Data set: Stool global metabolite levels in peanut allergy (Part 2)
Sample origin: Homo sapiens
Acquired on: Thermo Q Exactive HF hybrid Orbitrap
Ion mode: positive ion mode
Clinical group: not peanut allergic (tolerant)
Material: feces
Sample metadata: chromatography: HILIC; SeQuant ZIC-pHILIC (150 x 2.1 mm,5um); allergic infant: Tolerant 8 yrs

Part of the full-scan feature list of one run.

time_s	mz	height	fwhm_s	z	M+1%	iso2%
189	243.1277	2.8e5	15	-	-	-
189	487.2963	2.7e5	19	2	67	-
189	487.3019	2.5e5	21	2	73	-
189	241.1732	2.4e5	13	-	-	-
189	784.4938	2.3e5	17	-	-	-
189	445.2858	2.3e5	17	2	49	-
189	509.3150	2.2e5	19	2	33	-
189	468.9584	2.1e5	21	3	94	-
189	601.0362	2.1e5	26	3	92	-
189	870.5257	1.6e5	19	2	129	-
189	223.1697	1.5e5	28	-	-	-
189	295.1806	1.4e5	15	-	-	-
191	760.4605	8.1e5	24	2	77	-
191	512.9844	7.8e5	14	3	67	-
191	716.9365	7.8e5	25	2	53	-
191	421.2573	7.3e5	19	2	35	-
191	782.4746	6.3e5	21	2	73	-
191	498.3079	5.8e5	19	3	58	-
191	443.2744	5.5e5	19	2	38	-
191	804.4882	4.8e5	24	1	34	-
191	571.6863	4.3e5	26	3	78	-
191	557.0149	4.2e5	19	3	94	-
191	202.1229	3.7e5	15	-	-	-
191	695.4235	3.7e5	15	-	-	-
191	465.2833	3.6e5	24	2	51	-
191	319.1646	3.6e5	12	-	-	-
191	373.2757	3.3e5	33	-	-	-
191	258.1486	3.1e5	21	-	-	-
191	130.0322	2.5e5	14	-	-	-
191	379.7487	2.5e5	17	-	-	-
191	601.0428	2.1e5	21	3	89	-
191	423.7754	1.8e5	25	-	-	-
191	344.2539	1.5e5	14	-	-	-
191	531.3216	1.5e5	21	2	42	-
191	224.1283	1.5e5	12	-	-	-
191	353.2305	1.3e5	32	-	-	-
192	377.2319	7.9e5	14	2	31	-
192	584.3597	7.3e5	20	-	-	-
192	696.4397	7.1e5	14	1	33	-
192	443.2708	6.7e5	17	2	31	-
192	399.2477	6.5e5	21	2	58	-
192	357.2345	6.2e5	19	2	38	-
192	527.6592	5.8e5	24	3	69	-
192	88.0763	4.7e5	16	-	-	-
192	483.6344	4.7e5	22	3	69	-
192	302.1746	4.2e5	16	-	-	-
192	319.1667	3.8e5	14	-	-	-
192	557.0094	3.8e5	29	3	105	-
192	373.2720	3.7e5	19	-	-	-
192	498.6424	3.6e5	26	3	50	-
192	466.3558	3.5e5	21	1	45	-
192	557.3434	3.4e5	25	3	61	-
192	848.5126	2.9e5	24	2	81	-
192	868.5116	2.7e5	17	1	49	-
192	445.2911	2.3e5	23	2	49	-
192	335.2202	2.1e5	12	-	-	-
192	798.5860	2.1e5	10	-	-	-
192	413.2648	1.9e5	14	-	-	-
192	557.6786	1.9e5	27	-	-	-
194	606.3723	8.5e5	23	2	71	-
194	379.2470	8.3e5	16	2	29	-
194	246.1701	7.9e5	10	1	13	-
194	736.4321	7.4e5	16	1	33	-
194	421.2608	6.7e5	19	2	56	-
194	250.1441	6.3e5	19	1	19	-
194	212.1285	5.1e5	20	-	-	-
194	542.3339	5.0e5	24	3	94	-
194	357.2371	4.9e5	12	2	49	-
194	780.4594	4.5e5	17	1	55	-
194	740.4637	4.5e5	17	-	-	-
194	401.2601	4.0e5	10	2	56	-
194	824.4846	3.5e5	17	1	49	-
194	571.6901	3.4e5	18	3	101	-
194	355.2186	2.9e5	17	2	48	-
194	607.3719	2.7e5	17	2	42	-
194	289.2110	2.7e5	12	-	-	-
194	289.2134	2.7e5	12	-	-	-
194	443.7723	2.4e5	21	-	-	-
194	784.4881	2.3e5	17	1	48	-
194	335.2233	2.3e5	22	-	-	-
194	357.7357	2.2e5	12	-	-	-
194	572.3528	1.9e5	12	-	-	-
194	374.2782	1.9e5	10	-	-	-
194	467.2996	1.6e5	25	-	-	-
194	143.1071	1.6e5	28	-	-	-
194	195.1383	1.6e5	17	-	-	-
194	278.1750	1.6e5	14	-	-	-
194	374.2890	1.6e5	17	-	-	-
194	437.3471	1.5e5	7	-	-	-
194	589.3015	1.5e5	25	-	-	-
194	828.5144	1.4e5	19	-	-	-
194	267.1339	1.4e5	11	-	-	-
196	562.3463	7.6e5	24	2	74	-
196	377.2345	7.0e5	17	2	35	-
196	586.3597	4.4e5	16	-	-	-
196	518.3149	4.0e5	20	2	50	-
196	629.3846	3.4e5	14	-	-	-
196	615.7125	3.2e5	14	3	57	-
196	528.3271	3.0e5	21	-	-	-
196	466.3508	2.9e5	17	-	-	-
196	783.4787	2.6e5	26	-	-	-
196	220.1446	2.6e5	12	-	-	-
196	586.6950	2.2e5	26	3	84	-
196	374.2915	2.2e5	14	-	-	-
196	217.1004	2.1e5	7	-	-	-
196	468.9620	2.1e5	18	3	77	-
196	673.9149	1.8e5	23	-	-	-
196	229.1915	1.7e5	9	-	-	-
196	482.3464	1.7e5	23	-	-	-
196	474.2878	1.7e5	18	2	77	-
196	912.5365	1.7e5	21	-	-	-
196	252.1225	1.4e5	14	-	-	-
196	537.2503	1.4e5	11	-	-	-
198	562.3408	8.1e5	22	2	70	-
198	540.3298	5.6e5	16	2	44	-
198	210.1129	5.2e5	12	-	-	-
198	379.2501	5.2e5	19	-	-	-
198	465.2882	4.4e5	21	2	45	-
198	401.2626	3.8e5	9	2	58	-
198	605.3545	3.8e5	14	-	-	-
198	804.9888	3.6e5	27	-	-	-
198	238.1076	3.2e5	19	-	-	-
198	826.5011	3.1e5	22	-	-	-
198	540.8300	3.0e5	22	2	49	-
198	423.2759	2.8e5	19	-	-	-
198	356.2786	2.6e5	31	-	-	-
198	214.1573	2.6e5	14	-	-	-
198	416.2455	2.6e5	14	1	24	-
198	215.0961	2.6e5	12	-	-	-
198	303.1701	2.5e5	14	-	-	-
198	383.3017	2.4e5	7	-	-	-
198	425.3108	2.3e5	11	-	-	-
198	739.4539	2.3e5	13	2	53	-
198	561.3290	2.2e5	12	-	-	-
198	244.1907	2.0e5	7	-	-	-
198	467.3036	1.9e5	18	-	-	-
198	213.2151	1.9e5	14	-	-	-
198	273.1800	1.8e5	20	-	-	-
198	332.1963	1.7e5	7	-	-	-
198	800.6017	1.6e5	9	-	-	-
198	372.2580	1.5e5	5	-	-	-
198	256.1906	1.5e5	12	-	-	-
198	147.0954	1.5e5	7	-	-	-
198	255.0076	1.4e5	14	-	-	-
198	695.9274	1.4e5	25	-	-	-
198	341.2922	1.3e5	7	-	-	-
199	516.3007	6.9e5	15	1	28	-
199	422.3100	6.5e5	14	1	19	-
199	495.2948	4.5e5	20	-	-	-
199	518.3192	4.4e5	13	2	45	-
199	565.3609	4.3e5	18	1	32	-
199	355.2213	4.0e5	17	-	-	-
199	213.1031	2.9e5	14	-	-	-
199	172.1467	2.4e5	11	-	-	-
199	595.6106	2.4e5	17	-	-	-
199	171.1896	2.2e5	11	-	-	-
199	273.1820	1.7e5	19	-	-	-
199	257.1859	1.6e5	14	-	-	-
199	314.1600	1.4e5	15	-	-	-
199	451.3425	1.4e5	12	-	-	-
199	572.6882	1.3e5	26	-	-	-
201	560.3256	7.9e5	18	1	30	-
201	175.0903	6.5e5	13	-	-	-
201	598.3571	4.3e5	15	-	-	-
201	279.1700	4.1e5	15	-	-	-
201	214.1440	3.5e5	13	-	-	-
201	785.5919	3.0e5	9	-	-	-
201	146.1179	3.0e5	11	-	-	-
201	355.2620	2.9e5	25	-	-	-
201	335.1617	2.0e5	12	-	-	-
201	375.2881	2.0e5	13	-	-	-
201	377.7356	1.7e5	8	-	-	-
201	617.3306	1.5e5	7	-	-	-
201	207.1131	1.3e5	11	-	-	-
203	472.2750	5.8e5	13	1	22	-
203	454.3509	4.4e5	13	1	38	-
203	173.1110	4.3e5	13	-	-	-
203	496.1374	3.9e5	13	-	-	-
203	275.1962	2.9e5	13	-	-	-
203	595.0846	2.7e5	15	1	36	-
203	180.1022	2.4e5	26	-	-	-
203	511.2322	1.8e5	13	-	-	-
203	257.1751	1.7e5	13	-	-	-
203	474.2938	1.7e5	11	2	76	-
203	338.2064	1.7e5	15	-	-	-
203	233.1108	1.6e5	15	-	-	-
205	468.3703	4.6e5	20	1	38	-
205	195.1243	3.6e5	8	-	-	-
205	355.2647	3.5e5	15	-	-	-
205	496.1329	2.8e5	17	-	-	-
205	223.1442	2.6e5	11	-	-	-
205	243.1708	2.5e5	15	-	-	-
205	454.3552	2.3e5	17	-	-	-
205	428.2482	2.2e5	10	-	-	-
205	335.1596	2.0e5	13	-	-	-
205	174.1494	1.9e5	8	-	-	-
205	140.1073	1.8e5	8	-	-	-
205	314.2171	1.5e5	8	-	-	-
205	452.2770	1.5e5	11	-	-	-
205	232.1548	1.5e5	16	-	-	-
